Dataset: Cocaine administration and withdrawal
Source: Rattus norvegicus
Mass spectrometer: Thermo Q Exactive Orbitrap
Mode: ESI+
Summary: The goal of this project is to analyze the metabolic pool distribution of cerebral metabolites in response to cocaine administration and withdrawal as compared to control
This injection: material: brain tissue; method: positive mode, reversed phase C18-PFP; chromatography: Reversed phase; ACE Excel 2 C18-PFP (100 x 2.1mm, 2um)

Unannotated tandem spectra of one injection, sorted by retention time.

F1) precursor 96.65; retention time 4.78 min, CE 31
55.15	100
69.15	73
79.14	66
68.49	11
67.07	4
59.24	2
80.01	2

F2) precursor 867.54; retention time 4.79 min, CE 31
858.60	100
847.74	99
738.81	99
816.33	97
850.53	96
837.20	96
624.65	91
453.27	87
848.41	85
751.55	77
800.60	75
859.76	63
851.47	60
589.54	57

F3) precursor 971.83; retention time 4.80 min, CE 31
928.14	100
953.23	65
942.01	62
954.90	60
924.66	58
776.98	49
907.05	44
909.48	41
902.00	38
944.33	34
872.44	29
451.31	26
956.53	24
854.03	23

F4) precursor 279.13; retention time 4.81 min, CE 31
201.05	100
202.05	12
279.11	8
219.12	3
204.78	1

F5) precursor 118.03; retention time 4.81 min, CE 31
72.09	100
85.07	2
100.14	2
57.07	1

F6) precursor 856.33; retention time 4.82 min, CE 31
838.53	100
837.78	86
810.32	74
839.48	60
296.28	58
750.29	50
840.47	49
841.78	47
783.46	45
836.58	43
835.35	41
785.71	41
638.55	40
410.50	38

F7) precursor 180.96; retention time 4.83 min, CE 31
134.14	100
133.13	60
135.09	18
148.95	16
163.08	7
132.33	5
162.10	5
160.93	2
152.03	1
153.07	1

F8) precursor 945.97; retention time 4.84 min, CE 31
926.59	100
927.37	93
918.30	75
902.77	43
882.78	37
851.99	27
880.73	27
830.29	27
776.54	23
859.87	21
734.78	19
898.74	18
929.63	18
927.98	17

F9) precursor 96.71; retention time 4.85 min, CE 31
55.18	100
79.11	90
69.13	87
59.44	10
67.25	8
78.16	4

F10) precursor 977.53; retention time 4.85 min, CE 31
949.97	100
958.44	39
959.58	32
854.41	18
888.58	10
698.50	9
970.44	9
906.00	9
956.37	9
763.70	9
826.22	8
837.98	8
813.40	8
648.60	8

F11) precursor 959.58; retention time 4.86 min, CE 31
940.98	100
937.92	74
942.11	44
942.89	34
912.98	33
813.81	31
917.59	29
932.15	27
898.23	24
931.34	23
581.86	21
922.44	20
808.50	18
854.63	18

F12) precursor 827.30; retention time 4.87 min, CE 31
776.24	100
809.60	98
817.36	97
762.62	73
654.18	59
764.75	50
779.40	49
719.70	46
815.63	45
763.38	44
675.45	42
814.51	41
701.26	38
797.34	37

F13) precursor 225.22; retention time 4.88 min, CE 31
100.08	100
143.12	7
83.08	3
101.07	3
197.10	2
207.20	2
133.19	2

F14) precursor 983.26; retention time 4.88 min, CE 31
952.13	100
920.17	45
959.13	40
940.57	35
964.35	33
905.33	24
956.80	23
834.93	20
873.82	19
914.90	19
966.67	18
935.10	18
942.87	17
945.65	16

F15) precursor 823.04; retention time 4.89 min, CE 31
805.73	100
720.38	66
804.44	51
808.05	45
806.80	39
692.37	27
793.62	26
749.86	24
755.64	24
795.21	23
803.15	23
655.37	20
814.59	20
790.39	19

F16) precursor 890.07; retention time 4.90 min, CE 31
872.96	100
862.05	91
874.14	57
853.10	57
840.69	52
870.77	46
805.77	45
875.63	41
727.86	39
863.93	35
842.61	35
869.20	27
871.63	23
804.72	21

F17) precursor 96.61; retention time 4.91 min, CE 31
69.10	100
55.09	94
79.14	69
67.13	16
68.20	4
96.95	4

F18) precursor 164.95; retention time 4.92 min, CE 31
132.95	100
132.03	15
133.96	5
118.08	2
150.94	1

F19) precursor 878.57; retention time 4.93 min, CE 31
851.60	100
857.69	81
858.78	77
861.44	50
836.28	43
844.95	41
852.88	36
862.54	35
850.72	31
856.25	26
855.56	23
690.81	22
795.82	16
815.98	15

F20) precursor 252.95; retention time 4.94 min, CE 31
161.12	100
189.16	75
133.22	24
235.18	22
221.16	21
147.20	16
238.95	7
234.37	7
225.19	7
207.17	5
202.10	4
193.09	4
206.11	3
220.46	3

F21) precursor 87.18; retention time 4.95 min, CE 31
69.07	100
55.14	14
57.18	3

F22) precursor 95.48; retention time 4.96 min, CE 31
67.16	100
63.24	94

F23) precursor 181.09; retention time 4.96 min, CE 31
134.13	100
133.14	65
135.10	24
149.00	9
163.06	8
162.00	5
132.19	4
161.01	3
136.10	2
164.10	1
121.12	1
153.09	1

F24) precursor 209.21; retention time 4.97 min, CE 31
194.12	100
209.17	63
195.15	10
167.17	2
125.14	1
179.09	1
123.14	1

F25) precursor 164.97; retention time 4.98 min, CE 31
133.09	100
132.06	11
133.96	4
149.06	2
118.01	1
150.94	1

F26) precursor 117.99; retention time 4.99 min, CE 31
72.07	100
85.07	3
100.08	2
101.07	1

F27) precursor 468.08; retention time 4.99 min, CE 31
449.28	100
435.10	70
439.42	67
422.67	54
393.39	48
450.39	40
407.19	27
454.12	22
435.91	22
431.09	18
332.33	18
378.47	18
307.34	17
468.14	16

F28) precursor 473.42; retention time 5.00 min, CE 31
455.30	100
440.98	79
454.47	49
416.41	46
456.17	45
358.52	35
383.87	26
409.41	25
427.17	25
386.84	25
448.17	19
407.36	18
315.23	17
199.27	16

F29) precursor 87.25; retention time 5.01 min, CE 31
69.10	100
55.15	35
57.08	4
59.10	2
70.15	1

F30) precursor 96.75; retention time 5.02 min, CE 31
69.09	100
55.08	85
79.06	80
67.04	9
68.11	6
97.14	5

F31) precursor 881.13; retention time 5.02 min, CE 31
862.44	100
763.52	77
711.48	75
867.90	75
836.78	71
817.87	64
844.74	63
850.16	52
863.32	44
824.95	43
861.39	39
670.12	38
765.48	37
822.97	32

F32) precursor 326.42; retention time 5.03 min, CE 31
326.37	100
186.25	42
250.17	8
187.27	3
251.12	2
307.18	2
184.34	2
309.16	1
293.10	1
233.15	1
294.09	1
281.26	1
308.28	1
283.20	1

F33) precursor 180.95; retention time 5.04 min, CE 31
134.10	100
133.09	62
135.12	19
163.10	7
149.01	4
162.04	4
161.02	2
116.17	1
153.19	1
152.15	1

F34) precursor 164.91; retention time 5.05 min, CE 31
133.01	100
132.04	11
134.03	3
150.92	1
118.03	1

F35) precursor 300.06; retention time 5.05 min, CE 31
282.44	100
283.19	77
266.98	70
281.24	66
300.38	35
269.14	27
199.01	27
254.98	19
271.09	18
273.13	15
253.08	15
257.15	14
280.59	14
268.10	13

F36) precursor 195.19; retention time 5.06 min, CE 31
167.07	100
168.12	3
149.16	3
163.05	3
151.11	2
177.12	1

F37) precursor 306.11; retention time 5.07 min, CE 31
288.92	100
287.11	16
273.02	14
288.11	13
259.10	10
145.09	10
275.09	10
277.15	8
249.08	7
271.26	7
274.07	6
216.36	6
261.06	6
269.44	5

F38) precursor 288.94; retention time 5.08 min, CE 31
270.21	100
271.23	27
118.13	14
144.10	10
243.15	4
100.16	2
260.99	2
257.05	2
242.02	2
256.11	2
245.17	2
272.66	1
226.14	1
145.07	1

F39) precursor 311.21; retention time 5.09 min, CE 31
311.49	100
293.28	70
267.23	20
265.05	19
279.07	18
166.16	14
294.24	13
278.26	12
294.95	9
268.48	7
147.18	7
292.34	7
207.24	5
169.70	5

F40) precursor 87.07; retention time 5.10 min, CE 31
55.14	100
69.15	87
57.10	9

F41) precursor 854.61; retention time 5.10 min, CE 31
834.85	100
820.96	46
821.87	33
836.13	28
810.99	24
834.13	23
837.60	20
819.23	16
743.85	16
773.25	16
838.43	16
827.87	15
807.38	14
789.77	14

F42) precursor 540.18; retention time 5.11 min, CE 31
523.23	100
507.19	96
522.20	69
521.35	58
508.40	51
503.62	31
509.39	28
320.66	26
321.83	26
394.94	26
479.26	25
504.44	21
425.25	20
396.94	19

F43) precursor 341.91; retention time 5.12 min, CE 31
325.04	100
309.18	3
323.17	2
310.34	2
295.14	1

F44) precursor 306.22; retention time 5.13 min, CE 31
288.86	100
145.11	7
216.85	6
287.31	2
215.89	2
144.39	1
273.08	1

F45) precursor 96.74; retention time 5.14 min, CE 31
55.15	100
69.22	90
79.20	66
67.04	6
68.55	4

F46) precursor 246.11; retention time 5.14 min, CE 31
229.08	100
228.27	52
227.06	28
213.04	24
199.01	22
214.96	17
214.01	16
201.10	13
217.12	12
237.59	11
200.24	11
203.06	9
232.02	7
156.21	7

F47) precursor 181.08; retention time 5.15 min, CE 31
134.11	100
133.16	64
135.10	22
163.06	11
162.01	4
149.09	4
132.12	3
164.09	3
160.89	3
136.14	1
123.18	1
139.21	1
153.15	1
116.13	1

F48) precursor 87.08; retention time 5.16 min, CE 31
55.08	100
69.15	66
57.11	7
87.10	1

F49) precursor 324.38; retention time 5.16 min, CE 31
306.29	100
100.10	37
305.32	28
288.32	22
287.31	19
307.28	13
113.21	10
221.25	10
280.34	9
239.29	8
244.29	8
262.29	7
286.29	7
261.30	7

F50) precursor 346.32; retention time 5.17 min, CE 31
329.21	100
313.22	27
328.35	27
311.08	18
327.27	18
330.54	11
269.04	10
314.19	9
323.36	8
295.45	8
284.99	8
303.17	8
245.15	7
316.97	7

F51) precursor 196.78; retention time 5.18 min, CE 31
179.05	100
163.97	70
178.00	45
167.02	37
165.08	33
154.13	24
151.07	18
169.21	18
137.13	14
168.16	12
109.10	11
152.14	11
153.02	10
123.02	10

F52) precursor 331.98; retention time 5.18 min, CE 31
297.10	100
313.14	4
314.39	4
299.09	4
315.16	3
285.07	3
300.08	2
191.17	1
317.07	1
253.03	1
332.32	1
302.52	1
316.28	1
303.39	1

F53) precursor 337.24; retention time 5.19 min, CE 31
319.17	100
304.99	76
263.23	67
320.12	28
304.25	21
291.09	19
318.42	17
264.16	16
127.13	13
306.32	12
181.05	11
329.31	10
307.24	10
265.17	9

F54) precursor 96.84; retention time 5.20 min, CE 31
55.23	100
69.21	73
79.08	50
80.25	8
57.15	6
68.08	4
67.12	4
97.19	3

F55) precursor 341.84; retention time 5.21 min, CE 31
323.14	100
309.15	93
325.02	74
324.20	58
310.09	34
295.15	33
267.27	27
311.29	25
285.12	20
312.88	19
297.15	18
281.20	17
305.24	17
280.42	14

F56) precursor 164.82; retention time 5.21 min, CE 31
132.98	100
132.03	22
134.01	5
118.00	2
150.96	2

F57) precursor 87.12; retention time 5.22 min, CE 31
55.09	100
69.10	72
57.11	8
87.17	2

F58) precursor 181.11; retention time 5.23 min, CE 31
134.12	100
133.15	63
135.11	25
116.09	7
163.10	6
162.05	4
132.03	3
149.11	3
161.06	2
136.11	2
164.21	1

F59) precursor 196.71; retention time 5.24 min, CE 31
163.98	100
179.12	99
178.02	90
166.97	45
165.11	45
154.16	37
137.19	26
169.22	19
151.13	18
168.16	16
153.05	16
150.03	15
155.12	11
139.13	10

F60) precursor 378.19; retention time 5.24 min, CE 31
360.89	100
288.90	33
145.03	29
216.64	18

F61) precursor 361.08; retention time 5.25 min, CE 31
361.17	100
343.33	39
342.55	29
333.21	24
299.93	17
317.57	16
315.36	16
344.32	16
346.12	13
329.31	10
345.31	9
316.25	9
330.76	8
313.12	8

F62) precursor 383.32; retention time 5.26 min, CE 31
383.26	100
292.99	62
364.82	42
311.42	17
351.09	17
352.11	16
323.26	16
292.13	16
170.90	14
327.94	13
338.92	13
356.26	12
353.00	12
116.93	10

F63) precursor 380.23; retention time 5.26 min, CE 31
361.89	100
289.94	20
144.97	11
362.99	7
146.00	7
217.66	7
289.10	6
216.64	5
288.48	2
290.97	2
215.42	1

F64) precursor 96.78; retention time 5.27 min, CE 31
55.15	100
69.13	61
78.97	32
68.14	24

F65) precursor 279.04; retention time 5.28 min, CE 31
204.84	100
149.07	25

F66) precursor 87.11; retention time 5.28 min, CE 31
55.09	100
69.08	60
57.19	10
59.19	1

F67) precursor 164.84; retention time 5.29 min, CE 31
133.01	100
131.98	37
133.97	10
118.09	5
147.05	3
146.10	2
137.15	2
151.02	2
149.98	2
121.11	2
88.10	1
123.16	1
108.17	1
107.13	1

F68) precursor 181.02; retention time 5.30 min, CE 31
134.12	100
133.13	66
135.12	21
116.17	7
163.07	6
161.99	4
148.99	4
132.10	4
160.91	2
151.15	1
136.09	1
148.21	1
138.24	1

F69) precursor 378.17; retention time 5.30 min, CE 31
360.88	100
289.00	35
144.94	27
216.73	14
216.08	4
288.25	3
215.43	1

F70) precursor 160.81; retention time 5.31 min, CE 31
129.07	100
143.03	28
128.01	23
117.12	16
142.07	10
133.09	7
114.16	7
115.19	6
118.19	5
119.14	4
101.06	3
144.10	3
132.12	3
105.07	2

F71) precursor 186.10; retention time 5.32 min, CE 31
110.09	100
167.07	85
169.10	59
153.03	45
168.21	38
154.13	22
157.01	19
139.20	16
111.11	16
123.12	13
140.18	12
126.15	12
151.12	10
143.06	8

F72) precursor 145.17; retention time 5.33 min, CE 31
85.09	100
127.10	51
86.14	8
103.18	4
98.10	3
99.06	3
113.12	2
84.01	1
116.14	1
118.11	1

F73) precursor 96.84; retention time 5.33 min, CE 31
69.20	100
54.98	79
97.08	27

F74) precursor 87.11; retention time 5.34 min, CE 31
55.11	100
69.11	54
57.23	13
87.16	1

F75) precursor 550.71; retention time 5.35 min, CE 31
550.70	100
298.41	22
299.47	4
296.46	1
532.93	1

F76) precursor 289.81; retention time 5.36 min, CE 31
271.14	100
256.98	91
272.04	73
272.99	57
243.04	54
214.90	49
261.14	39
228.08	34
258.17	33
244.04	31
229.06	22
227.45	18
247.13	17
240.09	16

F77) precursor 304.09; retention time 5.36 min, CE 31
285.18	100
271.10	56
287.14	54
228.96	35
273.03	31
286.30	29
272.07	26
257.16	21
275.24	19
246.94	19
261.13	19
243.07	18
258.96	17
167.99	17

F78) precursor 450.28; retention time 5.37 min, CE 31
432.90	100
288.97	33
144.96	21
216.72	13
361.06	6
288.29	5
337.19	4
215.73	2
360.30	2

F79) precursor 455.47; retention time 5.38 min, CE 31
437.20	100
455.29	29
423.27	19
383.39	18
438.33	13
314.56	11
424.95	10
445.46	10
146.01	9
439.51	9
433.33	8
291.96	8
409.19	7
435.43	7

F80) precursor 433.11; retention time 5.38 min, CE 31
414.89	100
373.10	97
401.30	78
386.73	74
289.05	49
404.75	45
389.42	42
357.88	40
144.78	35
388.32	28
356.75	27
312.19	25
417.62	25
335.38	24

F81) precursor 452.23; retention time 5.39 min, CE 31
433.92	100
290.01	16
289.19	13
435.15	8
145.00	8
361.82	6
216.63	5
217.70	5
146.02	4
288.42	3
290.91	2
360.87	2
215.83	1

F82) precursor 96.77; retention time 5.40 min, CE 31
69.18	100
55.16	47
68.16	27
80.44	21
79.05	19

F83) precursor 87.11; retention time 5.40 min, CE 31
55.11	100
69.08	63
57.21	9
87.07	2
59.05	1

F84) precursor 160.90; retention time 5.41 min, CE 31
129.11	100
143.05	34
117.13	29
128.09	25
142.07	17
114.16	13
133.19	11
118.17	11
115.00	9
131.99	8
144.07	6
100.09	6
119.17	5
101.09	4

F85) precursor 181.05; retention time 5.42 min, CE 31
134.12	100
133.10	64
135.09	20
163.04	5
149.07	4
162.00	3
116.12	3
161.04	2
151.07	2
164.17	1

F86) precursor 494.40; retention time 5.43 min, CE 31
476.29	100
184.07	35
461.33	2
482.09	1
370.99	1
477.31	1
462.33	1

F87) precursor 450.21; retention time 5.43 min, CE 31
432.91	100
288.96	35
145.17	17
216.63	14
360.95	7
288.29	5
144.53	4
360.32	2
215.50	1

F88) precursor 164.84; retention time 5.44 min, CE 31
132.98	100
131.99	47
134.03	11
117.95	4
147.10	4
150.89	3
135.05	3
146.02	2
107.14	2
88.13	2
108.16	2
149.73	2
121.13	2
89.13	2

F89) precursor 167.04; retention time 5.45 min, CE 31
134.97	100
120.08	8
149.06	4
152.88	4
121.20	2
123.09	1

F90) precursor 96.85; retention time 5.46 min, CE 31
79.11	100
69.05	99
55.29	47
97.11	19
67.44	15

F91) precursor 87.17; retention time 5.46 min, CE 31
55.07	100
69.09	58
57.18	10
87.18	3
